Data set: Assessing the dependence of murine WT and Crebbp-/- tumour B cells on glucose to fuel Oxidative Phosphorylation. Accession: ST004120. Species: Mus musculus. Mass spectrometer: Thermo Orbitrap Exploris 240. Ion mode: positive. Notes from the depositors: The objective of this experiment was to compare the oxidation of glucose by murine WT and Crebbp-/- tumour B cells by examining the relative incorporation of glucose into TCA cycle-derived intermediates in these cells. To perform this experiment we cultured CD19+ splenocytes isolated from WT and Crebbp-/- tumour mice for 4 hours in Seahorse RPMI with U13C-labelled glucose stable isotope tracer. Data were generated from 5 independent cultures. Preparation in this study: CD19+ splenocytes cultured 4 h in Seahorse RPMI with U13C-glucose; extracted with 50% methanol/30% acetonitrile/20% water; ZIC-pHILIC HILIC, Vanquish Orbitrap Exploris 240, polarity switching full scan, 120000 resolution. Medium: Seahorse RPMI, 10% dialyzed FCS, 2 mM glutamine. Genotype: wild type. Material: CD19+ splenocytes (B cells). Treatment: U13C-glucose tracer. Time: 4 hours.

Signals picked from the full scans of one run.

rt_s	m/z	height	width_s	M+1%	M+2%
339	227.200	6.5e4	189	-	-
339	551.210	6.4e4	7	-	-
339	286.105	5.3e4	11	-	-
339	122.071	4.6e4	16	-	-
340	147.092	7.1e5	7	-	-
340	152.057	6.6e4	10	-	-
340	283.165	4.9e4	224	-	-
342	194.118	1.0e6	4	-	-
342	126.133	1.9e5	11	-	-
343	166.072	2.6e5	12	-	-
343	126.132	7.9e4	14	-	-
343	300.144	5.3e4	46	-	-
343	196.097	4.4e4	31	-	-
343	72.081	1.5e5	13	-	-
343	439.211	6.9e4	50	-	-
343	628.118	5.0e4	22	-	-
343	366.284	4.5e4	9	-	-
343	523.232	4.3e4	7	-	-
344	196.080	1.1e5	22	-	-
344	421.200	7.6e4	22	-	-
344	317.154	5.8e4	41	-	-
344	406.189	4.8e4	5	-	-
345	280.121	2.8e5	15	-	-
345	438.305	1.2e5	8	-	-
345	212.138	1.2e5	26	-	-
345	380.174	1.2e5	19	-	-
345	315.301	1.0e5	179	-	-
345	381.188	8.9e4	12	-	-
345	461.139	7.8e4	46	-	-
345	536.141	7.8e4	45	-	-
345	336.148	7.2e4	15	-	-
345	188.128	4.7e4	31	-	-
346	508.347	9.3e5	13	26	-
346	116.071	4.7e5	5	-	-
346	79.125	3.0e5	10	-	-
346	394.190	1.5e5	10	-	-
346	212.052	1.1e5	18	-	-
346	212.115	8.3e4	20	-	-
346	279.159	7.5e4	9	-	-
346	234.073	6.3e4	7	-	-
